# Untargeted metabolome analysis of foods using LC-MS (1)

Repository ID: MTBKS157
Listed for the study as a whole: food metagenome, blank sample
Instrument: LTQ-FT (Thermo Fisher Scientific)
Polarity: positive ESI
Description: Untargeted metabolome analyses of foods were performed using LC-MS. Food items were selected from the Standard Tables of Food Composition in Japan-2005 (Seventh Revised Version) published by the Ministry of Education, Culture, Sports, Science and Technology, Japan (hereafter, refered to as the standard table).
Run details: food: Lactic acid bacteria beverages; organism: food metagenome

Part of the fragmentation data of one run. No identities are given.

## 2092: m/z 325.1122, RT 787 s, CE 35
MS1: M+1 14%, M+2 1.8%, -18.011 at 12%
269.159|100, 289.866|97, 307.982|38, 270.199|20, 272.129|20, 268.317|17, 235.885|15, 259.930|12, 259.092|8, 316.860|7

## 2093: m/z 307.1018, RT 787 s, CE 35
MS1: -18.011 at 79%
289.015|100, 271.192|13, 144.841|12, 261.000|11, 229.044|9, 243.008|8, 162.871|7, 126.922|7, 199.079|6, 241.008|6

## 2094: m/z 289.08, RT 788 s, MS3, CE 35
271.132|100, 253.083|92, 126.942|27, 193.055|19, 240.825|14, 211.091|14, 229.125|12, 225.000|11, 198.655|11, 261.119|8

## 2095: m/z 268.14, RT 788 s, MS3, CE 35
212.001|100, 252.275|4, 156.128|3, 212.791|1

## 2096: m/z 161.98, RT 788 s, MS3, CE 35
143.947|100

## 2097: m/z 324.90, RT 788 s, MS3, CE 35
162.525|100, 105.541|99

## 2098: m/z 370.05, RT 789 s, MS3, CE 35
289.088|100, 352.265|10, 280.304|7

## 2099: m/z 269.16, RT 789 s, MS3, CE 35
213.123|100, 212.166|26, 253.129|7

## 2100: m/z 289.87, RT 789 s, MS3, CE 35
234.059|100, 224.348|85, 272.033|64, 174.022|51, 169.022|41, 117.056|22

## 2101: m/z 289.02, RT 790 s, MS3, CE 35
271.055|100, 252.868|96, 243.115|49, 200.962|41, 260.874|33, 126.773|23, 199.063|20, 174.905|19, 193.107|18, 247.102|14

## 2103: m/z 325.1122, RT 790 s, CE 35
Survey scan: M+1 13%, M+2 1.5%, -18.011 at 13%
288.874|100, 306.974|25, 271.038|25, 162.809|15, 258.968|14, 268.248|11, 144.931|8, 229.005|6, 240.833|6, 253.106|5

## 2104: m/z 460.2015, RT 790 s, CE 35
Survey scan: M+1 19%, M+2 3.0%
324.850|100, 342.998|43, 297.929|32, 162.921|22, 280.001|21, 442.096|16, 288.961|14, 370.205|5, 306.692|5, 271.000|5

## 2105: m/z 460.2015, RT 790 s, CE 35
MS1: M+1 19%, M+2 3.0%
324.898|100, 342.875|53, 325.932|45, 297.863|27, 370.876|25, 343.893|24, 162.876|21, 279.913|16, 443.253|11, 298.999|9

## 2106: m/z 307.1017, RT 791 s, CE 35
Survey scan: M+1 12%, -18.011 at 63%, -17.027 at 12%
289.132|100, 271.081|26, 229.088|15, 162.977|13, 243.038|11, 260.992|9, 253.134|8, 241.060|8, 145.101|8, 198.936|6

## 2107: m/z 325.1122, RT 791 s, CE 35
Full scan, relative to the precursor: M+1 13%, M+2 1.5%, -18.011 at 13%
269.126|100, 290.014|57, 308.124|23, 268.107|17, 270.050|16, 272.056|13, 230.048|9, 259.267|8, 163.929|8, 298.241|6

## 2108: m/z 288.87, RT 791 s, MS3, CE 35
271.005|100, 252.993|96, 200.983|35, 210.985|34, 229.084|29, 192.939|27, 261.140|23, 224.868|23, 126.964|21, 181.033|19

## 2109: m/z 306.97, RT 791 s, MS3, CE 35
289.201|100, 271.097|46, 258.908|33, 241.026|28, 229.047|27, 217.196|21, 243.112|20, 199.002|20, 219.278|19, 150.979|18

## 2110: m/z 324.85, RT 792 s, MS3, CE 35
144.555|100

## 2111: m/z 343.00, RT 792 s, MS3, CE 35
325.018|100

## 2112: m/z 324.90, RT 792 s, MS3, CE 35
271.082|100

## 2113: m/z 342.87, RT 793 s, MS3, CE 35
324.984|100, 190.310|81, 307.162|31, 267.628|14

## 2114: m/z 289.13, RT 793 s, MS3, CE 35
271.150|100, 229.085|34, 127.137|34, 241.073|24, 224.910|21, 252.966|18, 216.771|13, 207.127|12, 123.157|10, 116.937|10

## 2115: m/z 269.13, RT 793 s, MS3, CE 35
213.095|100, 253.118|25, 212.353|12

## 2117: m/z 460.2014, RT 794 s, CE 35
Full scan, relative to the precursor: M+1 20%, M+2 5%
325.010|100, 342.985|52, 162.949|24, 297.876|21, 442.137|20, 279.929|18, 324.314|13, 288.900|10, 306.768|8, 144.903|5

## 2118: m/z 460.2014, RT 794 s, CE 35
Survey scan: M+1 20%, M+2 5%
324.869|100, 342.953|74, 325.895|23, 162.884|21, 297.873|17, 279.920|13, 442.118|9, 344.040|8, 288.983|7, 443.298|6

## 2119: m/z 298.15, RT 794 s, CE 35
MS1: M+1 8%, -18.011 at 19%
288.984|100, 118.001|94, 279.940|44, 207.990|41, 207.146|10, 199.032|8, 162.902|7, 273.883|3, 235.044|3, 97.023|3

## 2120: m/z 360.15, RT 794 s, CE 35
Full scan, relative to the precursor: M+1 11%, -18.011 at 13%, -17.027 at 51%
324.868|100, 342.979|54, 342.356|38, 288.827|11, 306.694|9, 162.979|8, 197.934|6, 180.170|5, 323.720|4, 144.884|2

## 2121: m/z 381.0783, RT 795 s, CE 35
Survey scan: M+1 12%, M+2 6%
201.024|100, 363.272|83, 219.056|71, 345.110|53, 327.199|20, 314.055|9, 362.168|9, 337.234|8, 255.056|8, 321.132|5

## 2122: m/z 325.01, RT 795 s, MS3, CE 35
162.936|100, 202.843|90, 251.053|78, 127.155|62

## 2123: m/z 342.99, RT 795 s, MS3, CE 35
325.207|100

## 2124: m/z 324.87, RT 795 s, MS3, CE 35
162.845|100, 307.204|68

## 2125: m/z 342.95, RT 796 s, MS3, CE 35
180.944|100, 306.757|18, 128.160|15

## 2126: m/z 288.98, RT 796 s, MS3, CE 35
207.900|100, 280.148|86, 271.224|44, 199.108|13, 162.684|9, 206.621|5, 144.789|3, 276.929|3

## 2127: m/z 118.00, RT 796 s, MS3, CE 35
71.942|100

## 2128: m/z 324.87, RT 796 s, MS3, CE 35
242.616|100

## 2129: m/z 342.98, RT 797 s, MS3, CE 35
295.977|100, 226.097|44

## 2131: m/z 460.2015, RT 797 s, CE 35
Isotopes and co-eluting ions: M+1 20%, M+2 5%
324.958|100, 342.913|65, 325.911|50, 162.924|32, 343.916|31, 297.907|24, 298.987|20, 279.985|12, 371.281|9, 163.999|8

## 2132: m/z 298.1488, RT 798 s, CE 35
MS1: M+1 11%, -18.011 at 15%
288.951|100, 207.999|68, 117.928|45, 280.031|39, 144.907|14, 162.983|11, 180.931|4, 271.007|3, 281.205|3, 273.890|3

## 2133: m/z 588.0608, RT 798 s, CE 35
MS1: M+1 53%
544.073|100, 426.045|21, 382.102|15, 425.317|10, 569.235|4, 408.104|4, 363.971|4, 578.358|3, 570.156|3, 398.196|3

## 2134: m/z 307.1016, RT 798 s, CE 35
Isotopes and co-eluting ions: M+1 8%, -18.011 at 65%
289.031|100, 271.038|53, 162.813|15, 261.162|11, 242.894|9, 127.030|8, 246.987|8, 240.968|7, 228.987|6, 198.939|6

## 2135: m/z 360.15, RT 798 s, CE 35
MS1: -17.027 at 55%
324.797|100, 342.987|44, 342.209|41, 323.987|12, 341.423|11, 288.977|9, 163.005|8, 276.692|5, 309.227|4, 180.053|4

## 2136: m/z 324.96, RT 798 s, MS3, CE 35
162.294|100, 144.721|51

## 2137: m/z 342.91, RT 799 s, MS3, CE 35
324.983|100

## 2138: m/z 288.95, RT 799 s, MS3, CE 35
279.940|100, 208.016|62, 198.970|12, 271.159|5, 144.897|5, 208.665|5, 285.574|4, 99.015|2, 163.062|1

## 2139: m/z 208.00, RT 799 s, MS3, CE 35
199.036|100, 190.175|14, 200.227|8, 144.862|5, 148.032|4, 84.747|4, 206.468|3, 163.058|3

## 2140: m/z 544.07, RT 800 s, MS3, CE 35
381.991|100, 364.047|17, 397.763|6, 396.027|5, 216.115|5, 275.977|4, 241.954|3, 306.155|3, 257.778|2, 199.992|2

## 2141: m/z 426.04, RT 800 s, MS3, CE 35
382.078|100, 306.074|8, 140.275|2, 335.297|2, 365.864|1, 336.035|1, 155.163|1

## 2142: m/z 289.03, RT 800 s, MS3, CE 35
270.950|100, 229.359|71, 243.150|45, 213.038|24, 210.987|23, 261.263|18, 126.487|13, 209.826|12, 200.984|12, 145.027|11

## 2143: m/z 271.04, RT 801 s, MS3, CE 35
253.226|100, 241.061|97, 235.228|68, 206.992|61, 188.893|50, 243.200|25, 253.972|15, 216.984|14, 187.009|13, 180.966|6

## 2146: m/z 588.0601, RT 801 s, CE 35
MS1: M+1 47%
544.116|100, 425.986|22, 382.004|16, 425.227|8, 408.050|7, 569.221|5, 394.796|4, 578.455|4, 398.071|3, 396.030|2

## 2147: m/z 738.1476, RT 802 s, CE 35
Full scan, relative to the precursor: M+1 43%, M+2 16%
456.100|100, 396.041|66, 576.001|45, 485.869|31, 557.834|24, 647.924|24, 618.800|19, 724.985|16, 719.780|13, 666.595|13

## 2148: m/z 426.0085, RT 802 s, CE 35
382.109|100, 335.954|8, 407.251|2

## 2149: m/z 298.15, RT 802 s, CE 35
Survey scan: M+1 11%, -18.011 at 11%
289.000|100, 208.009|41, 118.000|24, 280.127|22, 162.804|11, 144.962|6, 262.273|2, 198.981|1, 127.004|1, 237.985|1

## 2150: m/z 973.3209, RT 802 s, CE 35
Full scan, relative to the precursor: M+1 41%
486.958|100, 810.458|61, 760.740|10

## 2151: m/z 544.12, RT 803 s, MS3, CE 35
382.074|100, 363.914|13, 215.965|8, 398.128|7, 275.987|5, 257.918|4, 396.081|3, 253.763|3, 272.160|3, 233.991|2

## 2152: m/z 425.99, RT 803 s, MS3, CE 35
382.033|100, 366.063|19, 257.956|13, 365.107|12, 253.781|10

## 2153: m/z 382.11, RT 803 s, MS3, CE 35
230.066|100, 257.952|99, 253.905|61, 218.012|40, 301.973|24, 241.966|24, 318.079|22, 215.925|20, 209.825|20, 199.886|19

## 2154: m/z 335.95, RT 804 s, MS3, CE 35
318.145|100, 317.512|64, 201.944|48, 300.005|32, 273.808|19, 263.949|13, 186.011|9, 255.929|8

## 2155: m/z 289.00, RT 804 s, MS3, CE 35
280.008|100, 208.016|31, 144.807|18, 207.359|14, 199.011|13, 265.111|10, 162.988|8, 229.271|5, 283.737|5, 189.997|4

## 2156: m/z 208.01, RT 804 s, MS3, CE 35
198.983|100, 190.052|21, 182.671|5, 145.097|5, 177.992|2, 181.155|2

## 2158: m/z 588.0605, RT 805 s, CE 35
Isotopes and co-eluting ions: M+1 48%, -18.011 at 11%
544.041|100, 426.030|28, 382.011|16, 425.185|8, 569.278|7, 408.089|6, 407.043|4, 398.061|4, 394.926|3, 363.980|3

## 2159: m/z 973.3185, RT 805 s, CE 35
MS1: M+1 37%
486.760|100, 756.538|83, 918.639|45, 810.935|44, 955.438|30, 649.195|25, 325.126|23, 875.718|22, 417.337|17

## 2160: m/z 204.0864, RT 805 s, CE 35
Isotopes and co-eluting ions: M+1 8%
145.025|100, 167.948|63, 144.005|52, 84.931|44, 113.974|33, 186.099|31, 126.004|28, 138.008|16, 156.053|15, 59.980|8

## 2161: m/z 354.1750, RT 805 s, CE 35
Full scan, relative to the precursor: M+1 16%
118.017|100, 236.849|39, 162.868|29, 218.991|24, 344.883|8, 236.245|6, 272.183|6, 263.893|3, 127.128|3, 341.837|3

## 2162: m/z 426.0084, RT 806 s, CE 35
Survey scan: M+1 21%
382.093|100, 335.929|5, 408.046|5, 416.716|2, 407.129|2, 365.849|1, 294.059|1, 388.933|1

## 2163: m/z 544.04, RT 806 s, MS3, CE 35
382.110|100, 364.088|19, 276.008|9, 396.035|9, 215.910|7, 398.089|7, 415.364|5, 379.016|4, 290.074|4, 526.253|4

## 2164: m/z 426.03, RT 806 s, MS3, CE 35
382.060|100, 305.934|37, 365.892|18, 336.432|17, 345.777|10, 335.014|8

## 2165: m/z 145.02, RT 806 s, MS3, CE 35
84.913|100, 126.947|6

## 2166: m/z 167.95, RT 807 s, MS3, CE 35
126.048|100, 109.993|80, 150.041|48, 137.854|19, 121.683|15, 107.939|10

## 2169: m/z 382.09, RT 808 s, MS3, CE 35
257.951|100, 229.985|63, 217.853|53, 199.980|41, 253.900|34, 364.032|26, 301.948|20, 256.130|17, 236.058|17, 215.905|16

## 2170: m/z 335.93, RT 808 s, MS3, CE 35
317.854|100

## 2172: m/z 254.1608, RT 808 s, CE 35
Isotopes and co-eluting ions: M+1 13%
195.083|100, 194.097|76, 237.202|55, 212.161|6, 220.114|4, 236.259|2, 166.165|1, 209.166|1

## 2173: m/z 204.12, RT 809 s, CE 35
144.932|100, 84.893|50, 144.005|24, 168.004|22, 186.040|21, 113.991|12, 125.996|11, 59.928|6, 138.005|5, 155.982|4

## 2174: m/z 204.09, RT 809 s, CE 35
144.991|100, 84.924|57, 143.980|22, 168.017|22, 186.104|21, 125.906|10, 113.941|8, 137.975|5, 59.948|5, 155.972|5

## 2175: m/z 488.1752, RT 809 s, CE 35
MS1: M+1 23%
182.071|100, 164.948|17, 470.297|7, 469.504|4, 479.565|4, 439.339|3, 475.830|3, 455.317|2, 478.476|2, 146.940|2

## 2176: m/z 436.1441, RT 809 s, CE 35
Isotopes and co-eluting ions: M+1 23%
274.025|100, 226.079|41, 392.083|32, 417.738|31, 238.129|26, 382.243|13, 424.482|13, 429.506|12, 256.167|11, 413.687|9

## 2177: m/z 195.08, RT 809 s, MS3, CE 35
167.035|100, 125.046|13, 97.925|6, 152.889|2, 70.004|2

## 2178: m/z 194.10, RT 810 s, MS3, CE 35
166.118|100, 97.010|10, 177.040|5, 125.003|4, 149.080|3, 176.103|3, 69.920|2, 167.090|1

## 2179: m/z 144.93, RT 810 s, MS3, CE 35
84.842|100, 127.092|2, 100.816|2

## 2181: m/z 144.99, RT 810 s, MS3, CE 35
84.932|100, 126.952|6, 99.142|2

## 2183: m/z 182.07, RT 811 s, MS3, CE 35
164.996|100, 135.991|24

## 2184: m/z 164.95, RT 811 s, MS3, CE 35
147.051|100, 118.932|16, 122.950|11

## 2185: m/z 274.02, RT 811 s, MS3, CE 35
238.081|100, 255.980|56, 228.152|13, 200.061|5

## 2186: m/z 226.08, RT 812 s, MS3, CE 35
130.128|100

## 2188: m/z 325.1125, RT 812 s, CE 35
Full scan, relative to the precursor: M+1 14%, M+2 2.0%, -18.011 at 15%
288.877|100, 307.020|30, 270.988|26, 268.253|20, 162.967|19, 259.043|14, 241.009|10, 144.852|9, 229.055|8, 253.014|8

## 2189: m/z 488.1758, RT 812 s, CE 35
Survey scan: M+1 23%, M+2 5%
182.001|100, 165.029|18, 470.396|3, 146.926|3, 288.733|3, 478.317|2, 469.519|2, 439.421|1, 479.182|1

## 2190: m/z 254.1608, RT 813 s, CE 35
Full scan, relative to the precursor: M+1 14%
195.087|100, 194.109|69, 237.207|57, 212.182|6, 220.159|5, 166.155|1

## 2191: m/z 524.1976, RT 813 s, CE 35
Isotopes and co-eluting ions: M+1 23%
182.059|100, 475.931|44, 515.373|18, 506.283|18, 164.891|13, 325.111|12, 463.338|11, 512.467|10, 510.665|7, 507.276|7

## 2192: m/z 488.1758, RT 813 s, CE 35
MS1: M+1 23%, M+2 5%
182.026|100, 183.105|49, 471.167|16, 165.030|10, 166.049|10, 461.379|7, 477.121|6, 439.968|6, 336.256|5, 474.192|4

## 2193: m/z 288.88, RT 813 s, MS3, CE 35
270.977|100, 253.136|56, 243.026|56, 126.876|43, 241.268|31, 211.044|27, 202.978|21, 200.831|12, 183.168|11, 165.209|11

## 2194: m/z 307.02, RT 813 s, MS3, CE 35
289.064|100, 228.983|43, 270.898|26, 261.186|25, 241.078|20, 242.912|19, 128.850|17, 198.997|11, 252.996|11, 84.298|11

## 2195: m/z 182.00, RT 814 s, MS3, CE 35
165.038|100, 135.992|14

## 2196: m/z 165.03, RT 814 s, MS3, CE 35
146.998|100, 118.947|57, 123.061|53, 121.103|3

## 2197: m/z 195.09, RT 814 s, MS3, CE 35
167.025|100, 125.020|17, 97.990|10, 152.858|2, 69.928|1

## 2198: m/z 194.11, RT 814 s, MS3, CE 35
166.020|100, 96.932|9, 125.009|4, 176.203|4, 69.937|3, 177.224|2, 167.092|1

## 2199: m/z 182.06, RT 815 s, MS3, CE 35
165.013|100, 135.968|16

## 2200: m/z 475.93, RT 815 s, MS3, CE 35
466.433|100, 388.977|86, 298.342|47, 382.797|46, 467.493|42, 401.933|36, 457.898|26, 280.420|8, 208.470|8, 260.196|5

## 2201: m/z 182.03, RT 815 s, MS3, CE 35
165.031|100, 135.997|16

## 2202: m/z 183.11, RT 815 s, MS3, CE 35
165.966|100, 137.105|21

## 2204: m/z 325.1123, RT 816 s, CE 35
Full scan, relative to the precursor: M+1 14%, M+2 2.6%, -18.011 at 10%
288.942|100, 306.967|36, 270.991|32, 258.981|20, 163.014|18, 144.875|11, 268.238|10, 288.297|10, 229.046|10, 127.001|7
